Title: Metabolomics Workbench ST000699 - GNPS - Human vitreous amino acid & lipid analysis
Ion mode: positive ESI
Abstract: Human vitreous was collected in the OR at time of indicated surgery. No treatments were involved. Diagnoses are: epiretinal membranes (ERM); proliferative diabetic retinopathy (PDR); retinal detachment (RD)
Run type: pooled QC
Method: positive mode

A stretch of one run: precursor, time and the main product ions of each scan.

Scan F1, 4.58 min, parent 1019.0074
strong (>30%): 344.3490 627.2927 681.6944
medium (5-30%): 360.3244 605.3076 679.3652 681.6625 913.1212 1019.0208

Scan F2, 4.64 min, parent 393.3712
strong (>30%): 149.0231 150.0281 151.0278
medium (5-30%): 71.0886 113.1341 167.0347 168.0366 169.0371 280.1647 281.1587

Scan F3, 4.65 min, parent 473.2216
strong (>30%): 417.1592 473.2217
medium (5-30%): 147.0205 361.0971 361.1950
weak (<5%): 147.1172 165.0307 229.0032 305.0349 417.2542

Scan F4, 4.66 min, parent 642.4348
strong (>30%): 625.4055 642.4320
medium (5-30%): 119.0863 239.2341 385.2947 487.3404 505.3556
weak (<5%): 129.0552 357.2617 491.3326

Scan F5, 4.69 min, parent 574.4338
strong (>30%): 455.3368 501.2779 557.3268 574.4371
medium (5-30%): 102.1284 383.3119 385.3217 413.2874 441.3167 501.2520

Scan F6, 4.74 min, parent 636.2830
strong (>30%): 621.3049
medium (5-30%): 289.2420 453.1184 509.1817 509.2194 565.2410 619.2983
weak (<5%): 264.2240 271.2024 531.9672

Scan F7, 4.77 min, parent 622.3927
strong (>30%): 509.1848 510.1886 566.2509
medium (5-30%): 223.0515 279.1144 280.1182 336.1808 453.1226 454.1257 565.2462

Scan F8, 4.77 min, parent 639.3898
strong (>30%): 510.1870 566.2489 622.3108
medium (5-30%): 335.1772 336.1804 453.1222 454.1259 509.1841 565.2469 621.3096

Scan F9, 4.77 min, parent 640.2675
strong (>30%): 623.3159
medium (5-30%): 454.1263 455.1282 510.1880 511.1907 566.2493 567.2537 622.3122
weak (<5%): 336.1801 509.1839

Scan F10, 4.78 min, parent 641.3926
strong (>30%): 624.3190
medium (5-30%): 511.1884 512.1939 567.2536 568.2559 623.3148
weak (<5%): 455.1266 456.1303 510.1902

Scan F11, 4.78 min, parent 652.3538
strong (>30%): 621.3096 652.3477
medium (5-30%): 509.1900 565.2473 644.2944
weak (<5%): 279.1111 433.1551 453.1187 635.3044

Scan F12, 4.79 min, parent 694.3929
strong (>30%): 694.3993
medium (5-30%): 74.0978 579.5276 621.3069
weak (<5%): 407.2583 453.1604 565.2418

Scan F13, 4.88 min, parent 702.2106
strong (>30%): 355.0701 371.1009 429.0894 445.1203 702.2136
medium (5-30%): 223.0641 281.0508 341.0178 643.2891 667.1740

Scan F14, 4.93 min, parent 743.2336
strong (>30%): 743.2352
medium (5-30%): 59.0626 470.8416 532.9001 638.9974 680.8959
weak (<5%): 123.0940 488.8749 643.3179 654.8728

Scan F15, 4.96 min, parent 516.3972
strong (>30%): 327.2532 355.2844
medium (5-30%): 127.1120
weak (<5%): 57.0730 155.1430

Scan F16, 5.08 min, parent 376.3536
strong (>30%): 376.3548
medium (5-30%): 256.9654 341.2322 341.3008 359.3089
weak (<5%): 141.0946 201.1433 249.2615 274.9701 341.2651

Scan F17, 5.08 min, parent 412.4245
strong (>30%): 59.0648 395.4037 412.4251
medium (5-30%): 88.1136 208.1642 222.7475 395.3814
weak (<5%): 102.1288

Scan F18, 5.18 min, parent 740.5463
strong (>30%): 740.5383
medium (5-30%): 88.1126 350.3363 350.3495 370.0814 729.7051
weak (<5%): 151.0984 385.3174 391.2814 414.2789

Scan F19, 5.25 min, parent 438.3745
strong (>30%): 239.1492 438.3696
medium (5-30%): 88.1098 89.0579 133.0861 341.2691 397.2971 397.3244 421.3424 421.3581

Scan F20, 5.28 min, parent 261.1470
strong (>30%): 98.9766 99.9792 141.0033 158.9966 159.0323
medium (5-30%): 140.0067 159.0508 160.0014 160.0318 201.0266

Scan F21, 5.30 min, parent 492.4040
strong (>30%): 102.1285
medium (5-30%): 363.1737 419.2388 475.3012 492.4051
weak (<5%): 251.0455 307.1062 369.0084 475.2780

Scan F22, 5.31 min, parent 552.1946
strong (>30%): 207.0322 223.0634 281.0505 355.0707 429.0885 445.1180
medium (5-30%): 341.0190 371.1013 535.1674 552.1953

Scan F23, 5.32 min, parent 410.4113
strong (>30%): 59.0651 149.0231 150.0260 151.0293 393.2861
medium (5-30%): 167.0355 168.0357 280.1678 393.3589 410.4052

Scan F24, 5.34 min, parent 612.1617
strong (>30%): 281.0495 297.0808 355.0687 595.1362 612.1638
medium (5-30%): 207.0315 223.0622 299.0620 373.0771 505.0824

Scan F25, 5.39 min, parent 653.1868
strong (>30%): 59.0617 119.0864 653.1944
medium (5-30%): 413.2674 585.1720

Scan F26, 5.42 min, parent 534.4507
strong (>30%): 88.1133 534.4556
medium (5-30%): 369.0305 397.0383 415.0522 439.1111 439.1363 471.4121 517.2418 517.4030

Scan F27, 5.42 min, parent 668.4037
strong (>30%): 595.3152 651.3782
medium (5-30%): 159.0776 215.1434 231.0803 253.1197 309.1871 539.2533 595.3344 668.4064

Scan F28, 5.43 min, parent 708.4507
strong (>30%): 88.1128 621.3515
medium (5-30%): 259.1940 621.3158 648.2663 706.1781
weak (<5%): 92.8675

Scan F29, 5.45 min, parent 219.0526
strong (>30%): 98.9755
medium (5-30%): 116.9843 158.9996 159.0298
weak (<5%): 56.9661 141.0043 159.0534 177.0043 203.1412

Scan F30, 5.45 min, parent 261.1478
strong (>30%): 98.9752 158.9966 159.0332 160.0014
medium (5-30%): 56.9988 99.9769 116.9876 140.0010 141.0421 160.0375

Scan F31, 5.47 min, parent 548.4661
strong (>30%): 102.1292 317.0969 489.2650 548.4665
medium (5-30%): 451.3636 468.3777 531.2831

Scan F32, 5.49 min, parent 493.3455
strong (>30%): 102.1280 493.3471
medium (5-30%): 103.1331 327.2450 364.1814
weak (<5%): 127.1203 349.2383 363.1762 420.2330 476.3131

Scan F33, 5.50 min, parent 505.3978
strong (>30%): 59.0633 505.4022
medium (5-30%): 328.2541 400.9745 470.3425 470.3757 470.3896
weak (<5%): 117.0417 296.9923 386.2634

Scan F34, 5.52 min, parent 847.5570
strong (>30%): 552.3477 770.5107 830.5381 847.5529
medium (5-30%): 88.1153 219.1735 574.2564 718.4206 774.4910 830.5695

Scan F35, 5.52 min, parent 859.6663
strong (>30%): 413.2657 469.3315 859.6651
medium (5-30%): 184.0740
weak (<5%): 469.3752 469.4398 633.8345

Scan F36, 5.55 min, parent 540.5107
strong (>30%): 59.0631 327.2078 480.2725 540.5116
medium (5-30%): 88.1113 106.0300 133.0835 174.1931 327.1931 496.2973

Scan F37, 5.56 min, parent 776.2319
strong (>30%): 355.0690 371.1003 776.2310
medium (5-30%): 223.0640 281.0501 341.0176 429.0866 445.1185 503.1069 741.1960

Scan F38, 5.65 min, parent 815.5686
strong (>30%): 815.5620
medium (5-30%): 219.1721 233.1871 579.5386 798.5321
weak (<5%): 203.1424 579.5095 696.4554 696.4815 780.4800

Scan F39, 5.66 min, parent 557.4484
strong (>30%): 59.0624 557.4418

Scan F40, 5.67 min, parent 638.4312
strong (>30%): 621.3093 638.4296
medium (5-30%): 88.1129 335.1770 509.1839 565.2446
weak (<5%): 223.0529 354.1855 431.1699 453.1206

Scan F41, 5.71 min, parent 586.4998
strong (>30%): 88.1137 425.3696 586.4992
medium (5-30%): 59.0628 133.0853 327.2538 397.2908 413.2659 551.4073 569.4197

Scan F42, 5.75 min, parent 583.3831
strong (>30%): 219.1737 583.3824
medium (5-30%): 163.1081 237.0763 238.0775
weak (<5%): 312.0978

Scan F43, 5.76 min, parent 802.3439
strong (>30%): 219.1745 220.1776
medium (5-30%): 785.5289
weak (<5%): 203.1427 729.4652 784.5248

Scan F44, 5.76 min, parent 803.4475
strong (>30%): 219.1746 220.1780
medium (5-30%): 221.1806 786.5311
weak (<5%): 203.1429 413.2655 730.4669 785.5218

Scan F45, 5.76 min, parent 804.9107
strong (>30%): 219.1743 220.1778 221.1812 787.5342
medium (5-30%): 222.1836
weak (<5%): 203.1439 413.2667 414.2728 703.5803 731.4758

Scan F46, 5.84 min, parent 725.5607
strong (>30%): 725.5551
medium (5-30%): 542.4899 666.4832
weak (<5%): 59.0636 335.1273 413.2693 723.2115

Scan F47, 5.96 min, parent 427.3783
strong (>30%): 185.1167 262.9827 315.2464 344.9808
medium (5-30%): 59.0645 121.1023 139.1140 257.0385 296.9947 323.0241

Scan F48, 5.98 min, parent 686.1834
strong (>30%): 475.0021 563.0724 579.1065 651.1451 669.1531 686.1846
medium (5-30%): 221.0845 355.0680 400.9848 429.0898

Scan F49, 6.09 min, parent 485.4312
strong (>30%): 485.4362
medium (5-30%): 59.0628 59.0745 434.7389 434.7559

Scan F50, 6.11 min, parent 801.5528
strong (>30%): 741.5706 801.5579
medium (5-30%): 219.1736 556.5048 680.4889 680.5171 682.4778 739.5696 740.5696 784.5074

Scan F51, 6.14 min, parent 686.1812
strong (>30%): 355.0681 371.1004 686.1807
medium (5-30%): 223.0633 266.9992 281.0503 297.0822 429.0882
weak (<5%): 299.0572 341.0128

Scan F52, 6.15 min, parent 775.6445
strong (>30%): 717.5876
medium (5-30%): 184.0731 775.6376

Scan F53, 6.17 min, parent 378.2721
strong (>30%): 369.2670 378.2742
medium (5-30%): 162.9476 184.0696 222.0220 240.0307 256.9613 257.9666 264.2716 343.2145

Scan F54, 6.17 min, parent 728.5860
strong (>30%): 184.0741 680.4984 717.5898
medium (5-30%): 556.5048 728.5829

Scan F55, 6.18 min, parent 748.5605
strong (>30%): 184.0730 748.5555
medium (5-30%): 556.5151 557.5096 607.5114 680.5009 682.5179 718.5230 731.5616 739.5726

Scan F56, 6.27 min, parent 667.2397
strong (>30%): 59.0628 667.2418
medium (5-30%): 456.8333
weak (<5%): 457.0020 458.9335 500.9283 520.9798 542.9578 607.0712 638.2381

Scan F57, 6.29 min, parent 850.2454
strong (>30%): 355.0694 850.2502
medium (5-30%): 281.0498 341.0193 371.1011 429.0889 445.1185 503.1069 815.2128
weak (<5%): 519.1373

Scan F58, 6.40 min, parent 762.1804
strong (>30%): 534.9696 639.0885 655.1191 727.1539 745.1541 762.1845
medium (5-30%): 460.9578 551.0134 623.0311 711.1038

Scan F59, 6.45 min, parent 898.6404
strong (>30%): 898.6429
medium (5-30%): 59.0621 309.2780
weak (<5%): 177.1102 413.2641 503.3114 516.4281 540.2396 810.5868 812.4402

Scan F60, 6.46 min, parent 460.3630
strong (>30%): 271.1909 299.2196 327.2525 355.2816 460.3624
medium (5-30%): 127.1100 299.1885 355.2431 383.3155 425.3788
